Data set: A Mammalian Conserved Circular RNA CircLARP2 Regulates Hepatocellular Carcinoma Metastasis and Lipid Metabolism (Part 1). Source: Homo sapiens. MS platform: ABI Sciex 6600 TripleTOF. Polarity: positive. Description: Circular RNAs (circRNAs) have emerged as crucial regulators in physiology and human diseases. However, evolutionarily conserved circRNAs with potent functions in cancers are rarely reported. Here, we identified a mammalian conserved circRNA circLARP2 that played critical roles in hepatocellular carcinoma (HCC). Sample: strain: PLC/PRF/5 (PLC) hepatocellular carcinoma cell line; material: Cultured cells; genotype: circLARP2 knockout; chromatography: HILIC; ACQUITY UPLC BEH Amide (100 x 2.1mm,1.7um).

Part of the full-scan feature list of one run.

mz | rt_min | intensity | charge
142.046 | 5.74 | 1.8e4 | 1
180.002 | 5.74 | 1.1e4 | -
462.079 | 5.74 | 1.1e4 | 1
175.117 | 5.74 | 9.9e3 | -
295.100 | 5.74 | 5.2e3 | -
299.170 | 5.74 | 4.9e3 | 1
123.055 | 5.74 | 3.4e3 | -
182.079 | 5.74 | 2.5e3 | -
280.139 | 5.74 | 2.3e3 | -
286.987 | 5.74 | 2.3e3 | -
392.214 | 5.74 | 2.2e3 | -
440.085 | 5.74 | 2.1e3 | -
299.051 | 5.74 | 2.1e3 | -
389.244 | 5.74 | 2.0e3 | -
476.132 | 5.76 | 7.9e3 | -
84.044 | 5.76 | 6.7e3 | -
356.119 | 5.76 | 3.1e3 | -
230.125 | 5.76 | 2.4e3 | -
334.137 | 5.77 | 7.2e3 | -
295.125 | 5.77 | 5.3e3 | 1
330.135 | 5.77 | 4.7e3 | -
166.084 | 5.77 | 4.5e3 | -
737.186 | 5.77 | 3.2e3 | -
182.057 | 5.77 | 2.1e3 | -
596.146 | 5.78 | 6.7e3 | 1
501.148 | 5.78 | 5.2e3 | 1
685.322 | 5.78 | 2.9e3 | 1
471.079 | 5.78 | 2.3e3 | -
464.106 | 5.79 | 6.2e3 | 1
663.338 | 5.79 | 4.9e3 | 1
325.144 | 5.79 | 4.5e3 | -
407.162 | 5.79 | 3.1e3 | -
369.109 | 5.79 | 3.0e3 | -
433.123 | 5.79 | 2.3e3 | -
301.088 | 5.79 | 2.2e3 | -
420.144 | 5.79 | 2.2e3 | -
151.047 | 5.81 | 1.8e4 | 1
314.069 | 5.81 | 1.5e4 | 1
219.070 | 5.81 | 1.3e4 | 1
714.137 | 5.81 | 6.7e3 | 1
213.062 | 5.81 | 6.0e3 | -
441.058 | 5.81 | 5.5e3 | -
375.232 | 5.81 | 5.1e3 | 1
98.984 | 5.81 | 4.5e3 | -
641.357 | 5.81 | 3.5e3 | 1
235.044 | 5.81 | 3.1e3 | -
189.002 | 5.81 | 3.0e3 | -
723.141 | 5.81 | 2.0e3 | -
432.057 | 5.82 | 2.0e4 | -
573.099 | 5.82 | 1.8e4 | 1
130.067 | 5.82 | 1.6e4 | 1
582.098 | 5.82 | 6.4e3 | -
306.992 | 5.82 | 5.9e3 | -
476.225 | 5.82 | 5.0e3 | -
360.107 | 5.82 | 4.5e3 | -
152.067 | 5.82 | 3.3e3 | -
355.152 | 5.82 | 3.3e3 | -
510.146 | 5.82 | 3.1e3 | 1
288.118 | 5.82 | 2.7e3 | -
217.117 | 5.82 | 2.5e3 | -
330.043 | 5.82 | 2.1e3 | -
920.476 | 5.83 | 1.0e4 | 1
185.102 | 5.83 | 9.2e3 | -
898.494 | 5.83 | 8.9e3 | 1
112.075 | 5.83 | 5.4e3 | -
187.106 | 5.83 | 5.2e3 | -
482.721 | 5.83 | 5.1e3 | 2
345.138 | 5.83 | 4.4e3 | -
471.731 | 5.83 | 3.9e3 | -
307.096 | 5.83 | 3.9e3 | -
942.455 | 5.83 | 3.6e3 | 1
70.064 | 5.85 | 4.5e3 | -
116.070 | 5.85 | 4.2e3 | -
460.742 | 5.85 | 4.1e3 | -
246.106 | 5.85 | 3.5e3 | -
543.117 | 5.85 | 3.0e3 | -
985.521 | 5.85 | 2.6e3 | -
678.330 | 5.85 | 2.2e3 | -
1007.501 | 5.85 | 2.1e3 | -
76.038 | 5.86 | 1.7e4 | -
402.081 | 5.86 | 1.2e4 | 1
288.201 | 5.86 | 8.2e3 | 1
358.056 | 5.86 | 4.6e3 | -
776.416 | 5.86 | 4.5e3 | 2
274.091 | 5.86 | 4.4e3 | -
336.065 | 5.86 | 3.8e3 | -
283.023 | 5.86 | 3.2e3 | -
347.092 | 5.86 | 2.8e3 | -
250.091 | 5.86 | 2.7e3 | -
195.976 | 5.86 | 2.2e3 | -
399.142 | 5.87 | 1.4e4 | 1
138.065 | 5.87 | 1.1e4 | -
256.093 | 5.87 | 8.1e3 | -
355.155 | 5.87 | 5.5e3 | 1
206.054 | 5.87 | 5.4e3 | -
374.203 | 5.87 | 3.4e3 | -
378.147 | 5.87 | 2.5e3 | -
96.055 | 5.87 | 2.5e3 | -
230.123 | 5.87 | 2.2e3 | -
90.055 | 5.89 | 1.2e4 | -
396.182 | 5.89 | 5.9e3 | -
72.044 | 5.89 | 3.6e3 | -
123.053 | 5.89 | 2.4e3 | -
205.065 | 5.89 | 2.4e3 | -
157.060 | 5.90 | 1.3e4 | 1
283.125 | 5.90 | 1.2e4 | 1
110.070 | 5.90 | 8.8e3 | -
231.143 | 5.90 | 5.0e3 | -
111.054 | 5.90 | 4.9e3 | -
436.227 | 5.90 | 4.4e3 | 1
240.094 | 5.90 | 3.9e3 | -
327.087 | 5.90 | 2.8e3 | -
318.127 | 5.90 | 2.8e3 | -
160.106 | 5.90 | 2.7e3 | -
359.237 | 5.90 | 2.0e3 | -
176.092 | 5.92 | 7.5e3 | -
194.101 | 5.92 | 4.0e3 | -
435.233 | 5.92 | 3.8e3 | -
601.792 | 5.92 | 2.1e3 | 2
381.077 | 5.93 | 1.5e4 | 1
1055.074 | 5.93 | 7.7e3 | -
1048.572 | 5.93 | 7.5e3 | -
471.202 | 5.93 | 7.3e3 | 1
239.110 | 5.93 | 4.5e3 | -
1065.555 | 5.93 | 4.3e3 | 1
843.855 | 5.93 | 4.0e3 | -
182.091 | 5.93 | 3.7e3 | -
72.080 | 5.93 | 3.6e3 | -
839.657 | 5.93 | 3.1e3 | -
685.277 | 5.93 | 3.0e3 | 1
272.125 | 5.93 | 2.8e3 | -
257.121 | 5.93 | 2.6e3 | -
241.116 | 5.93 | 2.6e3 | -
220.133 | 5.93 | 2.0e3 | -
1048.822 | 5.95 | 1.6e4 | 2
1049.068 | 5.95 | 1.6e4 | 2
1054.569 | 5.95 | 1.5e4 | 1
1054.317 | 5.95 | 1.5e4 | 2
1055.067 | 5.95 | 8.9e3 | -
1060.063 | 5.95 | 7.6e3 | 2
1054.066 | 5.95 | 6.7e3 | -
1059.562 | 5.95 | 3.6e3 | -
1065.308 | 5.95 | 3.5e3 | 2
843.658 | 5.95 | 3.3e3 | -
844.060 | 5.95 | 3.1e3 | -
266.076 | 5.95 | 2.9e3 | -
316.221 | 5.95 | 2.8e3 | -
1071.052 | 5.95 | 2.7e3 | -
227.138 | 5.95 | 2.4e3 | -
1070.806 | 5.95 | 2.2e3 | 2
1058.562 | 5.95 | 2.1e3 | 2
492.256 | 5.95 | 2.1e3 | 2
1059.809 | 5.96 | 6.8e3 | 2
244.094 | 5.96 | 6.7e3 | -
385.252 | 5.96 | 5.7e3 | -
86.059 | 5.97 | 1.4e4 | -
351.185 | 5.97 | 7.9e3 | -
811.386 | 5.97 | 4.4e3 | 1
547.168 | 5.97 | 3.0e3 | -
467.220 | 5.97 | 2.5e3 | -
345.222 | 5.97 | 2.4e3 | -
220.099 | 5.97 | 2.2e3 | -
69.033 | 5.99 | 5.4e3 | -
328.111 | 5.99 | 4.6e3 | 1
321.055 | 5.99 | 3.7e3 | -
820.367 | 5.99 | 2.4e3 | -
762.848 | 5.99 | 2.3e3 | 2
366.135 | 5.99 | 2.3e3 | -
582.266 | 5.99 | 2.2e3 | 1
196.071 | 5.99 | 2.1e3 | -
274.186 | 6.00 | 1.0e4 | 1
188.174 | 6.00 | 6.6e3 | 1
813.037 | 6.00 | 3.3e3 | 3
384.146 | 6.00 | 2.6e3 | -
554.771 | 6.00 | 2.4e3 | 2
68.049 | 6.00 | 2.3e3 | -
581.283 | 6.00 | 2.1e3 | 2
329.180 | 6.01 | 3.3e3 | -
258.109 | 6.02 | 1.1e4 | -
280.090 | 6.02 | 7.8e3 | -
296.064 | 6.02 | 5.4e3 | -
428.202 | 6.02 | 2.4e3 | -
820.699 | 6.02 | 2.2e3 | 3
261.144 | 6.04 | 1.8e4 | -
188.034 | 6.04 | 9.5e3 | 1
283.124 | 6.04 | 6.7e3 | -
166.053 | 6.04 | 6.2e3 | -
263.142 | 6.04 | 2.6e3 | -
250.093 | 6.04 | 2.2e3 | -
232.170 | 6.05 | 1.2e4 | -
149.023 | 6.05 | 3.3e3 | -
446.268 | 6.05 | 3.1e3 | -
130.049 | 6.07 | 6.2e3 | 1
151.046 | 6.07 | 2.8e3 | -
191.041 | 6.07 | 2.6e3 | -
128.952 | 6.08 | 5.0e3 | -
169.057 | 6.08 | 2.8e3 | -
397.164 | 6.08 | 2.8e3 | -
168.100 | 6.08 | 2.6e3 | -
182.079 | 6.08 | 2.1e3 | -
263.147 | 6.09 | 2.3e3 | -
205.085 | 6.09 | 2.3e3 | -
145.669 | 6.10 | 6.8e3 | -
60.081 | 6.10 | 4.9e3 | -
416.164 | 6.10 | 2.6e3 | -
389.213 | 6.10 | 2.6e3 | -
432.089 | 6.10 | 2.2e3 | -
247.165 | 6.11 | 4.7e3 | 1
291.054 | 6.11 | 2.9e3 | -
120.101 | 6.11 | 2.7e3 | -
150.013 | 6.13 | 3.9e3 | -
156.074 | 6.14 | 5.5e3 | -
166.050 | 6.14 | 4.5e3 | -
147.077 | 6.14 | 2.7e3 | -
367.117 | 6.14 | 2.5e3 | -
397.160 | 6.14 | 2.1e3 | -
365.103 | 6.15 | 1.8e4 | 1
381.076 | 6.15 | 1.2e4 | -
217.155 | 6.15 | 1.1e4 | -
212.099 | 6.15 | 4.3e3 | -
424.103 | 6.15 | 3.5e3 | -
192.074 | 6.15 | 3.5e3 | -
550.770 | 6.15 | 2.9e3 | 2
385.214 | 6.15 | 2.8e3 | -
228.073 | 6.15 | 2.4e3 | -
227.099 | 6.15 | 2.2e3 | -
561.760 | 6.15 | 2.1e3 | -
124.086 | 6.16 | 1.5e4 | -
217.152 | 6.16 | 1.1e4 | -
301.080 | 6.16 | 1.0e4 | -
1078.543 | 6.16 | 7.6e3 | 1
118.085 | 6.16 | 6.5e3 | -
106.049 | 6.16 | 4.9e3 | -
150.058 | 6.16 | 4.4e3 | -
323.062 | 6.16 | 3.5e3 | -
100.074 | 6.16 | 2.5e3 | -
1056.559 | 6.16 | 2.4e3 | 1
248.064 | 6.16 | 2.4e3 | -
293.082 | 6.16 | 2.3e3 | -
366.137 | 6.16 | 2.2e3 | -
153.112 | 6.16 | 2.2e3 | -
101.059 | 6.17 | 5.8e3 | -
821.403 | 6.17 | 5.4e3 | 1
663.229 | 6.17 | 4.5e3 | -
156.100 | 6.17 | 4.4e3 | -
421.131 | 6.18 | 7.4e3 | -
799.423 | 6.18 | 5.7e3 | -
236.993 | 6.18 | 3.3e3 | -
724.223 | 6.18 | 3.0e3 | -
713.175 | 6.19 | 1.2e4 | -
664.223 | 6.19 | 6.7e3 | -
226.081 | 6.19 | 5.0e3 | -
500.100 | 6.19 | 2.8e3 | -
622.173 | 6.19 | 2.5e3 | -
403.215 | 6.19 | 2.4e3 | -
555.170 | 6.20 | 9.6e3 | -
456.073 | 6.20 | 5.8e3 | -
921.322 | 6.20 | 3.6e3 | -
619.195 | 6.20 | 3.5e3 | -
935.333 | 6.20 | 2.9e3 | -
302.072 | 6.21 | 9.2e3 | -
362.090 | 6.21 | 9.0e3 | -
403.223 | 6.21 | 2.6e3 | -
417.234 | 6.23 | 1.2e4 | -
513.607 | 6.23 | 6.9e3 | -
791.824 | 6.23 | 3.4e3 | -
1068.355 | 6.23 | 2.9e3 | -
537.694 | 6.24 | 1.1e4 | -
535.522 | 6.24 | 7.9e3 | 1
240.098 | 6.24 | 7.3e3 | -
198.974 | 6.24 | 6.9e3 | -
794.794 | 6.24 | 6.3e3 | -
513.614 | 6.24 | 5.3e3 | -
802.281 | 6.24 | 4.7e3 | -
277.084 | 6.24 | 4.2e3 | -
1067.366 | 6.24 | 3.2e3 | -
362.212 | 6.25 | 1.1e4 | -
124.998 | 6.25 | 5.1e3 | -
791.809 | 6.25 | 4.8e3 | -
441.174 | 6.25 | 2.8e3 | -
798.295 | 6.25 | 2.7e3 | -
852.247 | 6.25 | 2.5e3 | -
554.167 | 6.26 | 1.8e4 | -
540.198 | 6.26 | 8.2e3 | 1
98.983 | 6.26 | 6.1e3 | -
226.083 | 6.26 | 4.4e3 | -
448.093 | 6.26 | 4.1e3 | -
563.187 | 6.26 | 3.8e3 | -
889.157 | 6.26 | 2.7e3 | -
1086.305 | 6.26 | 2.3e3 | -
555.164 | 6.27 | 8.9e3 | 1
162.074 | 6.27 | 6.3e3 | -
592.181 | 6.27 | 2.9e3 | -
270.109 | 6.27 | 2.6e3 | -
559.178 | 6.27 | 2.3e3 | -
1129.589 | 6.27 | 2.2e3 | -
550.113 | 6.28 | 8.5e3 | -
313.097 | 6.28 | 8.3e3 | -
829.193 | 6.28 | 8.1e3 | -
523.196 | 6.28 | 7.9e3 | -
807.218 | 6.28 | 5.4e3 | -
310.109 | 6.28 | 5.4e3 | -
279.097 | 6.28 | 3.9e3 | -
189.124 | 6.28 | 2.6e3 | -
284.104 | 6.29 | 1.7e4 | -
528.131 | 6.29 | 9.4e3 | -
313.103 | 6.29 | 8.0e3 | -
265.108 | 6.29 | 6.3e3 | -
274.091 | 6.29 | 5.2e3 | -
283.110 | 6.29 | 5.2e3 | -
227.047 | 6.29 | 3.6e3 | -
332.091 | 6.29 | 2.7e3 | -
611.174 | 6.29 | 2.7e3 | -
250.053 | 6.30 | 1.4e4 | -
542.252 | 6.30 | 7.0e3 | 1
434.125 | 6.30 | 5.7e3 | -
572.097 | 6.30 | 3.8e3 | -
120.100 | 6.30 | 2.8e3 | -
361.082 | 6.30 | 2.1e3 | -
360.148 | 6.30 | 2.1e3 | -
166.055 | 6.30 | 2.1e3 | -
429.245 | 6.30 | 2.0e3 | -
385.126 | 6.31 | 7.5e3 | 1
236.990 | 6.31 | 5.2e3 | -
293.016 | 6.31 | 4.4e3 | -
304.159 | 6.31 | 3.9e3 | -
288.228 | 6.31 | 3.7e3 | -
287.007 | 6.31 | 3.4e3 | -
734.269 | 6.31 | 2.1e3 | -
802.080 | 6.32 | 9.0e3 | 3
159.075 | 6.32 | 7.8e3 | -
802.736 | 6.32 | 6.9e3 | -
809.736 | 6.32 | 6.3e3 | 3
333.106 | 6.32 | 5.3e3 | -
211.142 | 6.32 | 3.9e3 | -
162.112 | 6.32 | 3.7e3 | -
222.023 | 6.32 | 3.5e3 | -
816.730 | 6.32 | 3.2e3 | 3
531.321 | 6.32 | 3.0e3 | -
274.187 | 6.32 | 2.7e3 | -
818.065 | 6.32 | 2.3e3 | -
334.107 | 6.32 | 2.0e3 | -
477.167 | 6.33 | 9.9e3 | 1
375.194 | 6.33 | 7.8e3 | -
279.224 | 6.33 | 5.8e3 | -
248.063 | 6.33 | 5.4e3 | -
355.153 | 6.33 | 5.0e3 | -
658.351 | 6.33 | 4.0e3 | -
918.090 | 6.33 | 3.9e3 | -
182.081 | 6.33 | 3.8e3 | -
601.807 | 6.33 | 3.7e3 | -
125.089 | 6.33 | 2.7e3 | -
214.106 | 6.33 | 2.7e3 | -
371.186 | 6.33 | 2.6e3 | -
642.164 | 6.33 | 2.6e3 | -
829.378 | 6.33 | 2.3e3 | 3
646.330 | 6.33 | 2.2e3 | 2
483.106 | 6.34 | 1.6e4 | 1
157.061 | 6.34 | 9.8e3 | -
375.199 | 6.34 | 8.6e3 | -
457.138 | 6.34 | 7.9e3 | -
244.127 | 6.34 | 7.3e3 | -
176.102 | 6.34 | 6.3e3 | -
824.053 | 6.34 | 6.2e3 | 3
269.109 | 6.34 | 4.9e3 | -
471.157 | 6.34 | 4.8e3 | -
669.336 | 6.34 | 4.0e3 | 2
363.082 | 6.34 | 3.9e3 | -
986.448 | 6.34 | 3.8e3 | -
923.082 | 6.34 | 3.8e3 | -
917.426 | 6.34 | 3.1e3 | 1
817.397 | 6.34 | 3.0e3 | -
315.000 | 6.34 | 2.1e3 | -
383.114 | 6.35 | 1.2e4 | 1
341.098 | 6.35 | 7.6e3 | -
338.095 | 6.35 | 6.3e3 | -
986.781 | 6.35 | 3.4e3 | -
406.134 | 6.35 | 3.4e3 | -
262.128 | 6.35 | 3.4e3 | -
602.064 | 6.35 | 3.2e3 | 2
263.144 | 6.35 | 2.3e3 | -
979.445 | 6.35 | 2.2e3 | -
72.080 | 6.36 | 5.4e3 | -
118.087 | 6.36 | 3.2e3 | -
354.070 | 6.36 | 3.0e3 | -
220.065 | 6.36 | 3.0e3 | -
219.024 | 6.36 | 2.9e3 | -
192.073 | 6.38 | 1.3e4 | -
389.045 | 6.38 | 8.0e3 | 1
403.062 | 6.38 | 4.0e3 | -
1155.789 | 6.38 | 2.7e3 | -
541.173 | 6.38 | 2.3e3 | -
370.068 | 6.38 | 2.2e3 | -
702.345 | 6.38 | 2.1e3 | -
533.099 | 6.39 | 9.9e3 | 1
602.310 | 6.39 | 5.0e3 | -
674.110 | 6.39 | 4.1e3 | -
188.034 | 6.39 | 4.0e3 | -
109.075 | 6.39 | 4.0e3 | -
214.057 | 6.39 | 3.6e3 | -
